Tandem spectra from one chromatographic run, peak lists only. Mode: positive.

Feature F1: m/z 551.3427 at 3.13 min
   Product m/z              I
-----------------------------
       264.975              3
       390.972              3
       391.115              3
       400.917              3
       448.834              3
       465.984              3
       531.120              3
       549.262              5
       549.328             17
       551.341            100

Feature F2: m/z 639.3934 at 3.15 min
   Product m/z              I
-----------------------------
       134.996              5
       248.095              4
       318.918              4
       378.815              3
       470.907              5
       496.840              3
       498.898              3
       619.663              6
       637.341              3
       639.394            100

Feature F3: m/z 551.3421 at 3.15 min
   Product m/z              I
-----------------------------
       133.087             11
       186.113             11
       257.013             12
       291.727             11
       350.019             11
       378.851             12
       405.030             12
       486.172             11
       549.312             12
       551.344            100

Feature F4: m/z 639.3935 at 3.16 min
   Product m/z              I
-----------------------------
        76.029              2
       412.285              3
       448.300              2
       461.318              3
       478.678              3
       486.884              2
       534.139              3
       561.184              2
       592.664              2
       639.394            100

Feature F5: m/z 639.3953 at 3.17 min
   Product m/z              I
-----------------------------
       170.994              2
       278.197              2
       321.068              2
       412.282              3
       430.294              3
       448.300              3
       461.322              2
       464.304              2
       637.409              5
       639.393            100

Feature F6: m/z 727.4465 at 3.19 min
   Product m/z              I
-----------------------------
       159.092              6
       216.144              6
       298.921              5
       381.000              6
       423.695              5
       440.845              6
       535.027              7
       552.286              6
       688.000              6
       727.445            100

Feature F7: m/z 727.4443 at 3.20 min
   Product m/z              I
-----------------------------
       136.082              7
       241.087              3
       370.237              4
       527.888              3
       602.588              4
       628.037              4
       682.868              5
       724.311              6
       724.965              4
       727.443            100

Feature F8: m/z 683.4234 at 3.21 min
   Product m/z              I
-----------------------------
       267.116              5
       299.131              4
       428.881              4
       437.230              3
       439.272              4
       442.275              4
       471.227              5
       649.234              3
       681.410              5
       683.420            100

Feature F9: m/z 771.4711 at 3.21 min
   Product m/z              I
-----------------------------
       129.103             19
       130.041             10
       144.104             11
       516.574             12
       602.049             12
       609.305             12
       625.476             13
       654.395             15
       766.102             14
       771.467            100

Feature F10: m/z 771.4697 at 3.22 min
   Product m/z              I
-----------------------------
       130.064              7
       159.091             21
       220.110              7
       263.828              6
       320.129              7
       613.995              7
       630.197             11
       687.364              7
       769.868             10
       771.474            100

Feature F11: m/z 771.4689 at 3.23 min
   Product m/z              I
-----------------------------
       136.077             13
       373.212             10
       626.347              9
       684.101             11
       730.113              9
       745.253              9
       756.627             10
       764.539              9
       766.013             12
       771.475            100

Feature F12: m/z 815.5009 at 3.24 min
   Product m/z              I
-----------------------------
       102.053             39
       120.079             23
       159.094             18
       211.142             25
       258.174             15
       272.163             23
       348.155             15
       807.773             18
       813.594             16
       815.496            100

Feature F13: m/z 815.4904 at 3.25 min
   Product m/z              I
-----------------------------
       129.101             17
       136.074             16
       216.080             16
       226.154             16
       373.203             19
       589.321             16
       650.322             16
       790.933             16
       812.141             20
       815.495            100

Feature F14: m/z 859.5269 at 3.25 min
   Product m/z              I
-----------------------------
       102.054             59
       120.080             40
       129.101             25
       226.161             42
       676.685             26
       687.384             26
       850.349             28
       852.766             28
       857.561             25
       859.533            100

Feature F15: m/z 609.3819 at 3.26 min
   Product m/z              I
-----------------------------
        94.930              2
       133.085              3
       185.041              2
       288.058              3
       448.893              2
       450.927              2
       476.832              2
       488.912              2
       584.208              2
       609.385            100

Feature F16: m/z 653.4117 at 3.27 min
   Product m/z              I
-----------------------------
        83.021              3
       164.921              4
       345.021              4
       353.113              3
       460.238              4
       480.893              4
       525.006              6
       595.365              4
       639.261              4
       653.409            100

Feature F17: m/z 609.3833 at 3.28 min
   Product m/z              I
-----------------------------
       336.169              2
       352.108              2
       396.964              2
       432.799              3
       434.244              2
       513.203              3
       524.912              2
       567.778              3
       573.057              3
       609.381            100

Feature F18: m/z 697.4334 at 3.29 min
   Product m/z              I
-----------------------------
       135.004              3
       161.099              3
       325.930              4
       388.909              3
       550.854              3
       576.923              3
       691.981              5
       692.933              3
       695.386              3
       697.434            100

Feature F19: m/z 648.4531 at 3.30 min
   Product m/z              I
-----------------------------
       101.053             82
       117.059             84
       147.101             77
       171.174             80
       176.916             75
       268.918             84
       326.945             84
       548.787             75
       644.994             98
       646.005            100

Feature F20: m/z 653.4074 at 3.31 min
   Product m/z              I
-----------------------------
       189.127              4
       230.151              4
       253.062              5
       271.202              3
       306.974              3
       465.167              3
       497.934              4
       538.875              3
       651.390              5
       653.407            100

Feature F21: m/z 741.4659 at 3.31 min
   Product m/z              I
-----------------------------
       148.819              4
       187.094              5
       310.769              4
       345.987              4
       346.190              4
       402.229              3
       483.134              3
       738.630              3
       739.409              3
       741.461            100

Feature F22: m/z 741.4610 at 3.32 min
   Product m/z              I
-----------------------------
       159.117              2
       183.144              3
       221.103              2
       254.192              2
       318.021              3
       380.140              2
       676.073              2
       703.890              2
       738.437              3
       741.463            100

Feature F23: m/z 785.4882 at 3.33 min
   Product m/z              I
-----------------------------
       120.080              4
       136.074              7
       228.857              4
       306.867              4
       381.902              4
       456.210              4
       652.278              4
       652.898              5
       746.946              4
       785.489            100

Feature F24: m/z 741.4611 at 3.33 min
   Product m/z              I
-----------------------------
        89.060              3
       450.192              4
       537.274              3
       717.363              3
       722.327              3
       725.933              4
       727.254              3
       737.551              3
       739.434              3
       741.462            100

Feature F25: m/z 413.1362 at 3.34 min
   Product m/z              I
-----------------------------
       103.073             10
       133.089             24
       142.938            100
       193.192             12
       212.151             13
       231.140             13
       361.188             12
       390.205             17
       411.242             11
       413.130             13

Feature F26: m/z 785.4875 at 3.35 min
   Product m/z              I
-----------------------------
       338.865              4
       369.035              6
       398.972              7
       416.299              5
       434.236              4
       517.902              4
       607.372              4
       615.312              4
       747.568              5
       785.488            100

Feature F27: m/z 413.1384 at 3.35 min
   Product m/z              I
-----------------------------
       109.030             14
       137.061             11
       142.938            100
       158.010             14
       162.079             14
       253.191             20
       278.944             12
       297.059             11
       366.010             12
       413.137             25

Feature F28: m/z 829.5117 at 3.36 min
   Product m/z              I
-----------------------------
       120.079             14
       424.684             10
       430.272             13
       634.334             11
       720.220             10
       772.072             10
       777.415             14
       803.951             12
       826.374             13
       829.513            100

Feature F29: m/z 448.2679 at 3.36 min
   Product m/z              I
-----------------------------
        89.057              7
       133.084             17
       140.091              8
       190.959              6
       205.021              7
       229.054              6
       334.942              8
       443.142              9
       446.758              6
       448.265            100

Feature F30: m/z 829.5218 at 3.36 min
   Product m/z              I
-----------------------------
       159.086              9
       343.212              8
       483.003              7
       504.252              8
       554.343              7
       557.851              7
       643.830              8
       764.377              7
       818.075             10
       829.509            100

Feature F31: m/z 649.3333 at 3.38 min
   Product m/z              I
-----------------------------
       135.001             11
       156.100             18
       157.106             11
       204.960             11
       219.134            100
       220.139             19
       606.350             12
       615.892             13
       647.010             11
       649.329             28

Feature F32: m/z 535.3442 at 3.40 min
   Product m/z              I
-----------------------------
        83.019              7
       217.964              6
       330.005              9
       359.261             18
       361.128              7
       361.233              7
       435.691              8
       446.176             10
       461.156             13
       535.343            100

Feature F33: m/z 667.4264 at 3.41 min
   Product m/z              I
-----------------------------
       113.054              3
       397.159              4
       431.142              4
       431.201              4
       452.869              4
       488.269              4
       621.955              4
       622.026              6
       664.328              6
       667.425            100

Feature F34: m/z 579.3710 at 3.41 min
   Product m/z              I
-----------------------------
       243.089              6
       245.187              7
       253.129              5
       267.112              7
       277.129              5
       337.062              9
       406.882              6
       497.137              5
       568.244              6
       579.371            100

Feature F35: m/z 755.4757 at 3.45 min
   Product m/z              I
-----------------------------
       134.999              4
       188.978              3
       214.086              2
       257.150              3
       368.387              3
       454.797              2
       586.924              3
       613.969              3
       650.854              3
       755.474            100

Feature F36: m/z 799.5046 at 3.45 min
   Product m/z              I
-----------------------------
       103.074              4
       160.094              4
       175.036              3
       247.050              3
       341.023              4
       386.884              4
       576.176              4
       700.817              3
       736.170              4
       799.506            100

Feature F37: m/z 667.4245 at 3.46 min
   Product m/z              I
-----------------------------
       300.883              6
       315.095              7
       333.110              9
       337.106              5
       341.099              5
       511.192              5
       553.202              8
       622.048              7
       664.491              7
       667.425            100

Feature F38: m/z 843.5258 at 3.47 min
   Product m/z              I
-----------------------------
       136.079              5
       228.914              6
       261.105              5
       269.118              5
       354.695              5
       387.204              5
       461.030              5
       468.224              5
       511.265              4
       843.528            100

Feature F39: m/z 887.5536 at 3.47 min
   Product m/z              I
-----------------------------
       271.157              6
       328.164              7
       403.209              6
       469.212              8
       493.239              7
       805.428              6
       824.262              8
       873.844              8
       875.256              8
       887.557            100

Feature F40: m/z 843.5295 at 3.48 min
   Product m/z              I
-----------------------------
       290.876              7
       533.320              9
       713.417              6
       727.041              7
       756.135              8
       768.816              6
       792.882              6
       818.113              7
       822.037             10
       843.526            100

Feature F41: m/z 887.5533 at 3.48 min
   Product m/z              I
-----------------------------
       164.108              9
       299.166              8
       546.808              9
       663.291              8
       700.890              8
       764.550             11
       853.727              8
       854.300             12
       860.271              8
       887.562            100

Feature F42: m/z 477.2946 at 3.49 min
   Product m/z              I
-----------------------------
       133.086            100
       159.969             60
       165.094             64
       177.109             69
       317.090             55
       336.153             72
       386.161             59
       416.164             59
       431.694             69
       437.185             67

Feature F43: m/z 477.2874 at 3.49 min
   Product m/z              I
-----------------------------
        89.061             19
       133.085              8
       164.926              6
       271.184              6
       326.197              6
       376.040              6
       474.269              5
       474.300              6
       475.279              5
       477.287            100

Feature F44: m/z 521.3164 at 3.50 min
   Product m/z              I
-----------------------------
       133.088             12
       153.100             14
       250.177             12
       279.176             11
       305.256             11
       347.255             17
       388.162             12
       437.527             15
       458.904             10
       521.309            100

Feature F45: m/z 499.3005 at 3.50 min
   Product m/z              I
-----------------------------
        89.059             14
       143.010              9
       173.133              9
       180.107              9
       269.964              9
       394.903              8
       416.152              8
       464.285             10
       497.293              8
       499.299            100

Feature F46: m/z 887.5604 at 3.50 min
   Product m/z              I
-----------------------------
       136.075             17
       318.151             14
       373.200             13
       621.329             14
       726.715             17
       732.194             13
       784.906             13
       824.736             24
       846.780             23
       887.556            100

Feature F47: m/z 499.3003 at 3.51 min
   Product m/z              I
-----------------------------
        89.062             12
       158.098             15
       213.141             10
       259.984             11
       297.191              8
       341.236              9
       387.018              8
       429.293              8
       464.286             11
       499.299            100

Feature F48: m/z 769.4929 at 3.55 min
   Product m/z              I
-----------------------------
       135.000              5
       261.074              6
       448.794              5
       462.854              5
       489.085              5
       611.894              5
       729.951              5
       732.963              5
       767.451             11
       769.496            100

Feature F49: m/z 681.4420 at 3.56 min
   Product m/z              I
-----------------------------
       160.077              6
       299.135             15
       300.136              6
       328.294              6
       429.178              6
       504.332              6
       523.446              6
       548.704              6
       599.237              5
       681.437            100

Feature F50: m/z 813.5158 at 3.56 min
   Product m/z              I
-----------------------------
       335.214              7
       406.158              7
       459.172              7
       613.555              9
       701.249              9
       706.387             10
       788.850             10
       809.578              9
       811.462              8
       813.518            100

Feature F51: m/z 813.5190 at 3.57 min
   Product m/z              I
-----------------------------
       103.057              5
       159.095              5
       217.137              6
       373.072              6
       494.288              4
       579.294              4
       629.055              5
       721.618              5
       793.684              6
       813.520            100

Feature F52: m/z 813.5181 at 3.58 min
   Product m/z              I
-----------------------------
       212.104              3
       245.124              3
       284.130              3
       302.110              3
       614.362              3
       696.410              3
       754.395              4
       765.177              3
       805.352              5
       813.518            100

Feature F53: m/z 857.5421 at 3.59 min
   Product m/z              I
-----------------------------
       237.147              5
       239.089              5
       544.167              4
       614.642              6
       764.732              5
       775.038              4
       796.910              5
       849.689              7
       853.596              4
       857.544            100

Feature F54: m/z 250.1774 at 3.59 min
   Product m/z              I
-----------------------------
       213.951             13
       250.177            100

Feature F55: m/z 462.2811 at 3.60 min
   Product m/z              I
-----------------------------
        89.058              8
       101.062              7
       267.174              6
       268.264              6
       271.124              4
       272.824              6
       285.185              6
       285.269              9
       286.259              6
       462.281            100

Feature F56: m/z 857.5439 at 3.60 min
   Product m/z              I
-----------------------------
       129.068              7
       258.881              7
       286.157              6
       348.982              6
       419.252              6
       648.325              7
       734.891              8
       758.531              6
       847.252              6
       857.542            100

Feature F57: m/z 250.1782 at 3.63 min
   Product m/z              I
-----------------------------
        83.022              5
       149.065              9
       224.932              8
       250.175            100

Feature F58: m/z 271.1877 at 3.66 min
   Product m/z              I
-----------------------------
       131.081              7
       213.184              6
       230.867              7
       233.029              6
       233.154              8
       235.174              5
       239.740              6
       252.204             16
       255.166              5
       271.189            100

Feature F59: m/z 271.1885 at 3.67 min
   Product m/z              I
-----------------------------
       147.148             11
       159.078             10
       201.055             10
       218.194             11
       225.186             11
       228.882              6
       256.264             17
       271.189            100

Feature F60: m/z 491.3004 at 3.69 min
   Product m/z              I
-----------------------------
       101.059             20
       101.077             13
       295.031              9
       326.766              8
       362.977              8
       401.236              9
       429.259              8
       441.275              9
       448.114              9
       491.302            100

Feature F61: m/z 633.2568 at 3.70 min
   Product m/z              I
-----------------------------
        89.063              8
       288.999              7
       299.139             32
       449.827             11
       513.008              8
       515.218              7
       516.222              8
       599.175              8
       601.366             10
       633.255            100

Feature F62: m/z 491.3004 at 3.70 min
   Product m/z              I
-----------------------------
       103.073              6
       133.083              6
       143.102              4
       147.101              4
       192.130              6
       317.044              5
       334.034              5
       488.290              5
       489.212              6
       491.299            100

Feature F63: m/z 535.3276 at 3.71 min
   Product m/z              I
-----------------------------
        89.061              6
       133.082              8
       147.100              9
       152.996              6
       351.247              5
       430.046              5
       489.128              5
       491.824              6
       524.304              5
       535.332            100

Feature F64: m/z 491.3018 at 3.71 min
   Product m/z              I
-----------------------------
        89.059             10
       103.075             10
       147.099             10
       233.104              6
       310.791              6
       333.191              6
       476.271              7
       488.283              7
       489.020              8
       491.304            100

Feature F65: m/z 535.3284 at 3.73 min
   Product m/z              I
-----------------------------
        89.062              8
       101.062             11
       142.938              8
       184.117              9
       294.889              7
       296.270              9
       361.278              7
       491.997              8
       497.212              7
       535.328            100

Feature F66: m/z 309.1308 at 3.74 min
   Product m/z              I
-----------------------------
        82.947              8
        87.044              8
       114.091              8
       132.989             14
       196.973              7
       251.959             10
       266.967              8
       281.933             12
       307.188             15
       309.128            100

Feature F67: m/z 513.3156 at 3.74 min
   Product m/z              I
-----------------------------
        89.059             10
        90.064              5
       103.076              6
       133.085             14
       144.090              6
       162.108              6
       275.070              7
       289.092              5
       370.941              8
       513.314            100

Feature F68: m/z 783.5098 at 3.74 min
   Product m/z              I
-----------------------------
       123.081              5
       283.185              7
       611.263              6
       616.914              5
       698.752              5
       724.339              6
       729.833              5
       744.894              6
       779.369              5
       783.510            100

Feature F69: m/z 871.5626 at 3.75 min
   Product m/z              I
-----------------------------
       188.143             13
       437.202             13
       462.734             13
       541.805             10
       617.042             10
       706.038             10
       772.904             10
       815.379             11
       869.571             11
       871.554            100

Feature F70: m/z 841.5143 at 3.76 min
   Product m/z              I
-----------------------------
       197.015             12
       291.200             17
       609.324             11
       704.931             11
       708.978             11
       714.704             11
       741.945             12
       748.023             11
       782.995             11
       841.519            100

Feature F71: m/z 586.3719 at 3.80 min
   Product m/z              I
-----------------------------
        99.985             59
       129.089             71
       147.102             61
       219.157             91
       463.170             70
       471.156             71
       547.180             75
       565.195             97
       583.242            100
       584.260             91

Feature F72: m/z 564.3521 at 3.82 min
   Product m/z              I
-----------------------------
        89.062             12
       126.025              4
       133.088              3
       147.102              9
       175.101              3
       177.113              4
       384.939              3
       405.292              5
       547.981              4
       564.350            100

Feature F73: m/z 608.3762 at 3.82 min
   Product m/z              I
-----------------------------
        83.016             10
       124.080             10
       133.085             16
       319.243             10
       471.162             11
       490.207             14
       542.842             10
       550.207             10
       574.251             11
       608.374            100

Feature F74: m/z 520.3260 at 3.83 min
   Product m/z              I
-----------------------------
        88.981              7
        89.056              9
       109.076              7
       147.103             13
       209.121              8
       271.185              7
       466.023              6
       477.129              8
       517.815             16
       520.322            100

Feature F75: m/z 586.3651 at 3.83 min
   Product m/z              I
-----------------------------
        89.059             12
       191.115              6
       312.863              6
       439.962              6
       491.297              6
       527.261              8
       541.049              6
       544.964              6
       583.251             18
       586.364            100

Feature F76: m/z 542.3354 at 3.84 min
   Product m/z              I
-----------------------------
        89.059             21
        90.063              6
       133.082              7
       167.121              7
       172.017              6
       187.112              6
       191.131              8
       234.166              6
       539.837              7
       542.335            100

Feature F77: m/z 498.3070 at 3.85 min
   Product m/z              I
-----------------------------
        89.061             10
       147.101             10
       161.118              7
       267.170              5
       301.250              8
       338.863              4
       405.215              5
       416.938              5
       495.804              8
       498.308            100

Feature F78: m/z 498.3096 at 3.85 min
   Product m/z              I
-----------------------------
       103.078             10
       147.102             10
       209.121              5
       260.910              4
       283.234              8
       301.251              5
       302.241              5
       402.262              4
       495.295              8
       498.307            100

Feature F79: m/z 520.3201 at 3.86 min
   Product m/z              I
-----------------------------
        88.911              8
        89.058             11
       103.074             11
       131.070              9
       176.121              8
       213.142              8
       279.157              8
       342.251              6
       517.812             13
       520.322            100

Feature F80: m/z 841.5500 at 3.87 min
   Product m/z              I
-----------------------------
       338.965              6
       427.831              6
       439.788              6
       477.723              6
       493.124              5
       663.379              5
       664.848              6
       705.029              5
       791.996              6
       841.549            100

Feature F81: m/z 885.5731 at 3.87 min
   Product m/z              I
-----------------------------
       157.100              9
       272.168              7
       286.897              9
       508.899              8
       584.284              8
       629.005              9
       723.344              8
       818.765              8
       844.250              8
       885.576            100

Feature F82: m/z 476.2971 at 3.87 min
   Product m/z              I
-----------------------------
       123.117              6
       169.088              8
       343.120              8
       358.878              6
       375.078              8
       387.346              8
       441.842              7
       460.296              7
       474.301              7
       476.298            100

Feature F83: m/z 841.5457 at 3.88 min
   Product m/z              I
-----------------------------
       223.111              6
       351.318              7
       379.251              6
       560.794              7
       638.783              6
       667.160              6
       734.931              6
       740.915              6
       836.018              8
       841.555            100

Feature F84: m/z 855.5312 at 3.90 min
   Product m/z              I
-----------------------------
       478.716             12
       487.240             10
       520.810             11
       538.226             13
       562.015             14
       735.899             11
       741.743             10
       839.865             13
       849.796             17
       855.523            100

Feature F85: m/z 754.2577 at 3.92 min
   Product m/z              I
-----------------------------
       286.129             43
       287.135             16
       299.139            100
       301.146             10
       450.125             18
       451.117             16
       569.249             11
       584.263             61
       585.265             30
       586.262             10

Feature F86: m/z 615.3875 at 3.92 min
   Product m/z              I
-----------------------------
        89.059             26
       101.095              8
       107.072              9
       173.096              9
       185.111             10
       225.928              8
       243.117              9
       308.120              8
       512.108              9
       615.385            100

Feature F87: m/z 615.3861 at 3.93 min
   Product m/z              I
-----------------------------
        87.048             10
        87.080             15
        89.061             15
       133.087             10
       187.109             11
       351.217             10
       475.250              8
       579.369             10
       592.976              8
       615.382            100

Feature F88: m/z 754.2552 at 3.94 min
   Product m/z              I
-----------------------------
       299.140             90
       300.142             18
       450.116             30
       452.113              9
       468.122             21
       584.262            100
       585.261             30
       586.260             11
       736.257             14
       751.438              8

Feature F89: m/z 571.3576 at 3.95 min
   Product m/z              I
-----------------------------
       103.075              4
       159.135              5
       177.114              4
       177.131              4
       238.142              4
       454.141              7
       474.531              4
       527.146              4
       536.034              6
       571.356            100

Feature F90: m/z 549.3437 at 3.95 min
   Product m/z              I
-----------------------------
        89.063              7
       103.077              6
       133.090              8
       145.086              4
       147.103              8
       201.130              4
       205.144              4
       249.167              6
       547.210              4
       549.341            100

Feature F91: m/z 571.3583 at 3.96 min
   Product m/z              I
-----------------------------
       103.076              5
       133.086              5
       147.100              9
       164.917              4
       173.008              4
       177.075              4
       209.125              4
       227.159              4
       347.224              3
       571.358            100

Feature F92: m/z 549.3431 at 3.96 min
   Product m/z              I
-----------------------------
        89.059              4
       103.075              5
       147.102             10
       205.147              5
       215.129              4
       256.186              4
       493.189              7
       532.917              5
       546.856              5
       549.342            100

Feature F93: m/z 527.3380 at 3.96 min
   Product m/z              I
-----------------------------
        81.066             26
        87.039             26
       147.099            100
       148.115             26
       161.120             59
       237.124             23
       381.141             25
       482.937             34
       485.176             26
       520.109             42

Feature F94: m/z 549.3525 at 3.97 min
   Product m/z              I
-----------------------------
        89.059            100
       172.880             59
       191.131             77
       310.994             64
       363.212             64
       384.937             59
       419.097             61
       461.104             55
       530.201             98
       547.323             86

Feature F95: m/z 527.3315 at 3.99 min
   Product m/z              I
-----------------------------
       101.079              5
       104.078              4
       147.105             10
       158.094              4
       169.120              6
       187.003              5
       191.134              6
       464.204              5
       525.319              7
       527.329            100

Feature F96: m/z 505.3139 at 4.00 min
   Product m/z              I
-----------------------------
       103.074             15
       115.075              6
       147.104              8
       149.124              6
       169.115             11
       266.884              5
       313.041              5
       455.760              6
       502.815              5
       505.315            100

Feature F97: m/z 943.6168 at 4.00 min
   Product m/z              I
-----------------------------
       167.024             10
       195.085             12
       352.196             10
       644.026             11
       644.408             14
       688.321             10
       702.069             11
       892.946             15
       896.440             10
       943.610            100

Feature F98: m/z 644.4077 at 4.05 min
   Product m/z              I
-----------------------------
       133.086             14
       159.137             11
       165.102              7
       226.954              7
       360.773              8
       423.926              9
       521.250             10
       554.229             10
       624.329              8
       644.400            100

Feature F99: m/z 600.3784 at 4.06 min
   Product m/z              I
-----------------------------
        89.060             10
       131.109              6
       147.101             11
       227.153              6
       314.219              6
       328.055              7
       345.209              6
       413.264              6
       514.266              6
       600.375            100

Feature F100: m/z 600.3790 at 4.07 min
   Product m/z              I
-----------------------------
       131.070              7
       154.878              6
       183.132              6
       205.151              7
       281.014              6
       423.757              6
       469.342              6
       597.366              7
       597.896              7
       600.379            100

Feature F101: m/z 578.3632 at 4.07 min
   Product m/z              I
-----------------------------
        87.043              5
       103.074              7
       187.094              5
       191.120              5
       221.136              4
       238.149              6
       397.120              4
       413.252              5
       480.273              5
       578.363            100

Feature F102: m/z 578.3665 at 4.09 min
   Product m/z              I
-----------------------------
       147.099             13
       161.115              5
       165.099              5
       191.127             11
       220.152              5
       426.933              5
       493.913              5
       575.353              8
       575.871              8
       578.364            100

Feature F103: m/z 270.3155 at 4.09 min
   Product m/z              I
-----------------------------
       100.016             10
       123.117             14
       132.976              6
       186.224              9
       187.225             17
       213.890             12
       230.140              5
       253.159              6
       270.318            100

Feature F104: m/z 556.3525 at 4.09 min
   Product m/z              I
-----------------------------
        80.948              7
        87.080              7
        89.061             10
       101.058              5
       103.074              7
       133.085              9
       249.176              8
       437.085              6
       514.979              9
       556.349            100

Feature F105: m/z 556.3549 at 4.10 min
   Product m/z              I
-----------------------------
       103.072              5
       145.124              7
       147.102              6
       193.136              8
       243.095              6
       410.851              5
       411.234              6
       465.297              5
       553.322              9
       556.348            100

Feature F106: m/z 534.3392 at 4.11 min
   Product m/z              I
-----------------------------
       103.074             13
       124.012             10
       133.084             15
       143.108             12
       165.099             11
       237.159             10
       239.127             10
       263.190             10
       301.997             11
       534.334            100

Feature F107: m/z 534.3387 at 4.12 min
   Product m/z              I
-----------------------------
        89.060              9
       107.070             12
       131.089              9
       147.101             19
       159.139             10
       161.119              9
       169.114             12
       208.117              9
       475.244             10
       534.338            100

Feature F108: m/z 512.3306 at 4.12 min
   Product m/z              I
-----------------------------
        89.058            100
       101.058             45
       147.102             44
       197.140             60
       253.038             45
       380.136             46
       383.205             65
       414.501             45
       424.256             45
       509.828             51

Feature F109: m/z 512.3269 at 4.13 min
   Product m/z              I
-----------------------------
       103.077             13
       147.093             16
       186.126              7
       192.130              7
       200.067             12
       245.152             10
       369.246              7
       443.109              8
       509.316             13
       512.325            100

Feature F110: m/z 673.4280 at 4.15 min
   Product m/z              I
-----------------------------
        90.063              8
       120.087              9
       199.122              7
       238.140              7
       323.097              8
       482.721              8
       549.352              7
       614.949              7
       670.934              9
       673.421            100

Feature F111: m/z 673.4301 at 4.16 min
   Product m/z              I
-----------------------------
       133.084             15
       158.023              8
       406.716             10
       441.865             11
       483.415              8
       577.395              8
       591.624              8
       612.929              8
       646.912             12
       673.427            100

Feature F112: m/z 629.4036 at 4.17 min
   Product m/z              I
-----------------------------
        89.063              8
       103.075             11
       235.158              8
       265.143              7
       295.207              7
       335.145              9
       377.229              7
       453.349              8
       592.328              8
       629.396            100

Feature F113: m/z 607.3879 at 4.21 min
   Product m/z              I
-----------------------------
       103.074             10
       177.109             11
       183.136              8
       191.089              6
       473.198             16
       546.266              7
       549.321              6
       597.399              8
       604.222              8
       607.380            100

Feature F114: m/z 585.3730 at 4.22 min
   Product m/z              I
-----------------------------
       138.103              9
       147.102             10
       148.103              8
       299.137             18
       300.133              9
       302.203              8
       503.056              8
       522.268             11
       550.351              8
       585.371            100

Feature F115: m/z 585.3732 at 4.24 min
   Product m/z              I
-----------------------------
       116.083              7
       176.112              8
       187.111              6
       205.142              8
       299.143             17
       308.118              7
       310.190              7
       418.101              7
       583.254              6
       585.369            100

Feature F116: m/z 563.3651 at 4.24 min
   Product m/z              I
-----------------------------
       131.067             38
       147.104            100
       154.106             41
       282.168             49
       293.193             48
       356.858             38
       387.110             58
       448.785             40
       560.846             41
       561.373             42

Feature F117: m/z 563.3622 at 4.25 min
   Product m/z              I
-----------------------------
       101.093             84
       103.066             80
       133.083            100
       277.199             84
       297.186             78
       303.846             89
       491.389             91
       534.312             98
       549.357             98
       561.342             84

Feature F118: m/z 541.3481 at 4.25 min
   Product m/z              I
-----------------------------
       135.069              8
       180.105             13
       192.904              9
       281.181             10
       348.949             10
       475.406             10
       505.304              9
       538.829              8
       539.309             10
       541.345            100

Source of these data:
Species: Homo sapiens
Instrument: maXis
Project: DrugMetabolism
